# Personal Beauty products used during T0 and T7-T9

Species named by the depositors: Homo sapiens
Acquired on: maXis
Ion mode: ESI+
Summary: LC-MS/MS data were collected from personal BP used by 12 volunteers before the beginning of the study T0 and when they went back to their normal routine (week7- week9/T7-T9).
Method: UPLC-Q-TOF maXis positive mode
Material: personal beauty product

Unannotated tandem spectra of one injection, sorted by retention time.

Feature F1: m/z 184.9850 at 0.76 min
| m/z | rel. int. |
|---|---|
| 97.9681 | 18 |
| 113.9630 | 24 |
| 114.9573 | 72 |
| 115.9625 | 43 |
| 116.9710 | 83 |
| 130.9516 | 28 |
| 132.9659 | 25 |
| 135.9696 | 20 |
| 140.9953 | 27 |
| 141.9571 | 43 |
| 142.9619 | 63 |
| 143.9587 | 88 |
| 145.9514 | 26 |
| 159.9693 | 44 |
| 160.9711 | 75 |
| 161.9693 | 100 |
| 162.9710 | 20 |
| 179.9778 | 54 |

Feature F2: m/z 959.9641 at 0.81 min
| m/z | rel. int. |
|---|---|
| 249.1485 | 30 |
| 321.2070 | 24 |
| 456.9257 | 22 |
| 507.2408 | 15 |
| 512.7225 | 19 |
| 541.2337 | 23 |
| 562.8074 | 12 |
| 563.7888 | 10 |
| 572.9835 | 21 |
| 606.3723 | 16 |
| 619.2314 | 20 |
| 690.6250 | 23 |
| 735.0997 | 19 |
| 761.3093 | 3 |
| 880.2323 | 19 |
| 959.9636 | 100 |

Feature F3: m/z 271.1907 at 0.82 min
| m/z | rel. int. |
|---|---|
| 95.0819 | 11 |
| 97.1067 | 13 |
| 111.0796 | 15 |
| 117.0909 | 14 |
| 157.0023 | 13 |
| 163.1441 | 19 |
| 192.9034 | 2 |
| 198.1041 | 10 |
| 217.9520 | 18 |
| 225.1452 | 3 |
| 226.1696 | 13 |
| 230.2147 | 15 |
| 232.8950 | 6 |
| 244.0723 | 5 |
| 253.2130 | 12 |
| 255.1779 | 28 |
| 255.2289 | 17 |
| 271.1892 | 100 |

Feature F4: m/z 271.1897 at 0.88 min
| m/z | rel. int. |
|---|---|
| 97.0145 | 13 |
| 97.0635 | 10 |
| 97.0987 | 10 |
| 125.0987 | 9 |
| 163.1466 | 9 |
| 181.1594 | 12 |
| 187.0341 | 11 |
| 195.1379 | 10 |
| 211.2103 | 11 |
| 222.0178 | 9 |
| 226.1514 | 10 |
| 227.1660 | 10 |
| 229.2141 | 16 |
| 230.2175 | 9 |
| 232.1217 | 9 |
| 236.2073 | 11 |
| 255.1733 | 11 |
| 271.1920 | 100 |

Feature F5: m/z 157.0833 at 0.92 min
| m/z | rel. int. |
|---|---|
| 102.9979 | 35 |
| 112.9904 | 27 |
| 139.9622 | 18 |
| 157.0830 | 100 |

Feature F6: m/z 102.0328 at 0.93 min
| m/z | rel. int. |
|---|---|
| 99.5271 | 100 |

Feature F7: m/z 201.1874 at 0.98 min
| m/z | rel. int. |
|---|---|
| 89.0603 | 100 |
| 103.0788 | 66 |
| 113.9626 | 89 |
| 115.0369 | 73 |
| 117.9334 | 43 |
| 123.0108 | 62 |
| 159.9730 | 59 |
| 176.9670 | 46 |
| 177.9794 | 47 |
| 182.0716 | 89 |
| 183.0966 | 61 |
| 184.9763 | 58 |
| 199.0761 | 91 |
| 201.1912 | 51 |

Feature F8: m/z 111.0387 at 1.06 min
| m/z | rel. int. |
|---|---|
| 87.0048 | 100 |
| 88.0221 | 67 |
| 90.0103 | 67 |
| 96.0075 | 72 |
| 97.0302 | 55 |
| 99.0122 | 84 |
| 100.0276 | 82 |
| 100.0555 | 13 |

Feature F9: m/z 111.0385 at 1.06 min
| m/z | rel. int. |
|---|---|
| 79.0174 | 43 |
| 87.0027 | 43 |
| 88.0239 | 69 |
| 90.0046 | 35 |
| 93.0438 | 36 |
| 96.9675 | 40 |
| 99.0102 | 100 |
| 108.1141 | 8 |

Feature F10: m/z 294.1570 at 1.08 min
| m/z | rel. int. |
|---|---|
| 115.0368 | 20 |
| 129.8389 | 22 |
| 140.9966 | 19 |
| 146.0768 | 32 |
| 157.0499 | 100 |
| 158.0576 | 26 |
| 161.0963 | 19 |
| 162.0565 | 18 |
| 199.0760 | 18 |
| 203.0916 | 55 |
| 219.2185 | 21 |
| 223.7392 | 15 |
| 231.0869 | 26 |
| 232.9250 | 20 |
| 251.9520 | 20 |
| 258.9101 | 19 |
| 277.1324 | 53 |
| 278.1404 | 18 |

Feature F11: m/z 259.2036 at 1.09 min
| m/z | rel. int. |
|---|---|
| 143.0863 | 25 |
| 147.1189 | 21 |
| 156.0941 | 20 |
| 158.9685 | 26 |
| 160.1236 | 14 |
| 170.1082 | 15 |
| 171.1183 | 14 |
| 177.1254 | 18 |
| 189.1251 | 100 |
| 190.1283 | 20 |
| 191.0574 | 19 |
| 203.1383 | 17 |
| 218.9711 | 22 |
| 219.0564 | 23 |
| 220.2025 | 12 |
| 225.1417 | 21 |
| 228.1436 | 19 |
| 241.0869 | 20 |

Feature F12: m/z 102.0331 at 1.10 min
| m/z | rel. int. |
|---|---|
| 79.0191 | 100 |
| 84.9585 | 36 |
| 88.0244 | 44 |
| 88.0511 | 25 |
| 97.0281 | 48 |

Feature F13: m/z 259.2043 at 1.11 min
| m/z | rel. int. |
|---|---|
| 156.0940 | 26 |
| 161.1289 | 19 |
| 171.1131 | 11 |
| 172.1210 | 14 |
| 175.0730 | 20 |
| 189.1267 | 100 |
| 190.1395 | 13 |
| 193.1211 | 15 |
| 208.0840 | 23 |
| 219.0005 | 19 |
| 222.1923 | 14 |
| 225.1477 | 12 |
| 226.1391 | 23 |
| 236.9439 | 15 |
| 241.2196 | 7 |
| 243.1595 | 20 |
| 257.2427 | 41 |

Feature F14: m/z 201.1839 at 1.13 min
| m/z | rel. int. |
|---|---|
| 97.9684 | 23 |
| 97.9940 | 25 |
| 98.9745 | 22 |
| 103.0746 | 27 |
| 133.1008 | 23 |
| 153.9605 | 33 |
| 157.0544 | 10 |
| 158.9611 | 23 |
| 159.9753 | 34 |
| 161.9401 | 29 |
| 165.0872 | 23 |
| 177.9818 | 15 |
| 179.1075 | 35 |
| 179.8452 | 24 |
| 182.0702 | 31 |
| 183.1044 | 15 |
| 185.0086 | 35 |
| 201.1841 | 100 |

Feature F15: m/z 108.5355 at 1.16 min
| m/z | rel. int. |
|---|---|
| 77.9992 | 40 |
| 87.0029 | 37 |
| 89.5036 | 30 |
| 97.5105 | 39 |
| 98.0255 | 38 |
| 98.5137 | 100 |

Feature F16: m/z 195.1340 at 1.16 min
| m/z | rel. int. |
|---|---|
| 93.0706 | 53 |
| 95.0933 | 48 |
| 107.0871 | 59 |
| 109.1023 | 46 |
| 125.0564 | 41 |
| 135.1152 | 39 |
| 140.0351 | 58 |
| 142.0680 | 47 |
| 151.1075 | 39 |
| 152.1111 | 32 |
| 155.1171 | 41 |
| 159.9678 | 43 |
| 160.0723 | 71 |
| 165.0361 | 48 |
| 169.0831 | 70 |
| 172.0883 | 100 |
| 172.9698 | 36 |
| 183.0964 | 69 |

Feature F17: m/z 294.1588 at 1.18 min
| m/z | rel. int. |
|---|---|
| 97.9232 | 31 |
| 115.0399 | 29 |
| 133.0504 | 21 |
| 156.0719 | 25 |
| 157.0508 | 100 |
| 158.0539 | 28 |
| 185.0411 | 17 |
| 203.0927 | 72 |
| 204.0892 | 27 |
| 213.0733 | 22 |
| 213.0924 | 34 |
| 231.0900 | 23 |
| 246.1230 | 21 |
| 254.0580 | 43 |
| 275.2568 | 14 |
| 277.0209 | 22 |
| 277.1264 | 30 |
| 278.1363 | 35 |

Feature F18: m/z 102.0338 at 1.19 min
| m/z | rel. int. |
|---|---|
| 79.0168 | 100 |
| 79.0333 | 19 |
| 85.0649 | 51 |
| 88.0232 | 65 |
| 97.0321 | 30 |

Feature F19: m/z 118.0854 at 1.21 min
| m/z | rel. int. |
|---|---|
| 115.5000 | 4 |
| 118.0838 | 100 |

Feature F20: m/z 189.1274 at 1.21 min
| m/z | rel. int. |
|---|---|
| 84.9568 | 38 |
| 113.9626 | 45 |
| 131.9749 | 11 |
| 143.9963 | 14 |
| 149.9661 | 69 |
| 155.1049 | 40 |
| 160.1188 | 29 |
| 161.1317 | 58 |
| 162.1402 | 55 |
| 165.9775 | 51 |
| 166.9804 | 52 |
| 167.9735 | 33 |
| 172.1187 | 38 |
| 189.1252 | 100 |

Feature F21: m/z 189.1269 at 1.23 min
| m/z | rel. int. |
|---|---|
| 84.9586 | 88 |
| 116.9639 | 42 |
| 120.9819 | 45 |
| 125.9864 | 53 |
| 143.0556 | 45 |
| 143.9987 | 30 |
| 154.9687 | 24 |
| 161.1310 | 100 |
| 162.0003 | 42 |
| 166.0569 | 16 |
| 166.0748 | 42 |
| 167.9753 | 76 |
| 171.1236 | 33 |
| 189.1286 | 58 |

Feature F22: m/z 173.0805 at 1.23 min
| m/z | rel. int. |
|---|---|
| 107.0276 | 47 |
| 130.9673 | 93 |
| 132.0068 | 45 |
| 140.0800 | 69 |
| 147.0492 | 60 |
| 148.9769 | 66 |
| 149.1201 | 69 |
| 149.1929 | 10 |
| 149.9417 | 84 |
| 150.0116 | 64 |
| 153.1280 | 100 |

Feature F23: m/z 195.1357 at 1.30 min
| m/z | rel. int. |
|---|---|
| 91.0544 | 51 |
| 98.0177 | 72 |
| 111.0798 | 71 |
| 133.0596 | 82 |
| 147.9884 | 100 |
| 149.1346 | 53 |
| 151.0685 | 95 |
| 151.1075 | 56 |
| 152.0278 | 63 |
| 153.0418 | 92 |
| 159.9980 | 30 |
| 161.0307 | 82 |
| 167.1011 | 60 |
| 176.9881 | 49 |
| 183.0857 | 80 |

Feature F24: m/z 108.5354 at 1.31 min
| m/z | rel. int. |
|---|---|
| 87.0011 | 26 |
| 97.5106 | 11 |
| 98.5087 | 100 |

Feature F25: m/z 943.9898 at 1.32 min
| m/z | rel. int. |
|---|---|
| 157.0843 | 15 |
| 323.0619 | 7 |
| 327.1266 | 15 |
| 402.9557 | 10 |
| 465.1634 | 9 |
| 470.9740 | 9 |
| 663.1966 | 10 |
| 724.0798 | 7 |
| 752.4150 | 7 |
| 768.8634 | 11 |
| 801.9108 | 8 |
| 810.9379 | 8 |
| 822.9500 | 11 |
| 839.0535 | 8 |
| 852.8090 | 8 |
| 873.8430 | 11 |
| 898.5386 | 13 |
| 943.9935 | 100 |

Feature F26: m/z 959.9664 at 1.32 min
| m/z | rel. int. |
|---|---|
| 433.8307 | 22 |
| 441.7547 | 23 |
| 462.6927 | 36 |
| 502.9285 | 31 |
| 583.9318 | 52 |
| 590.0488 | 29 |
| 661.3139 | 41 |
| 671.9800 | 31 |
| 805.3937 | 24 |
| 817.1659 | 33 |
| 912.6573 | 43 |
| 959.9746 | 100 |

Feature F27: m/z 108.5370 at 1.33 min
| m/z | rel. int. |
|---|---|
| 79.3783 | 63 |
| 87.0010 | 43 |
| 90.9463 | 42 |
| 97.5125 | 51 |
| 98.5124 | 100 |

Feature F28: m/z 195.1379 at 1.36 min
| m/z | rel. int. |
|---|---|
| 81.9296 | 91 |
| 105.0459 | 25 |
| 135.0413 | 66 |
| 135.1199 | 69 |
| 148.9695 | 68 |
| 151.0440 | 60 |
| 151.1075 | 81 |
| 160.0748 | 100 |
| 169.0779 | 99 |
| 170.9729 | 96 |
| 182.0864 | 32 |
| 183.0857 | 97 |

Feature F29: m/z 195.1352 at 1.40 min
| m/z | rel. int. |
|---|---|
| 107.0974 | 21 |
| 132.0021 | 75 |
| 133.0870 | 70 |
| 136.0481 | 81 |
| 148.9743 | 82 |
| 149.1345 | 51 |
| 149.9635 | 43 |
| 151.0684 | 96 |
| 153.0393 | 67 |
| 168.9849 | 63 |
| 170.9677 | 72 |
| 171.0404 | 100 |
| 171.1913 | 9 |
| 172.0794 | 100 |
| 177.9998 | 85 |
| 182.1588 | 90 |
| 195.1335 | 94 |

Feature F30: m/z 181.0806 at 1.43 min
| m/z | rel. int. |
|---|---|
| 83.0744 | 59 |
| 97.0634 | 65 |
| 97.9704 | 41 |
| 97.9881 | 35 |
| 105.0560 | 39 |
| 112.9587 | 47 |
| 127.9790 | 53 |
| 130.9831 | 37 |
| 139.0398 | 53 |
| 139.9739 | 84 |
| 141.9590 | 100 |
| 143.9962 | 51 |
| 145.9879 | 46 |
| 148.0464 | 34 |
| 157.0145 | 65 |
| 159.0539 | 60 |
| 159.9693 | 94 |
| 177.9799 | 57 |
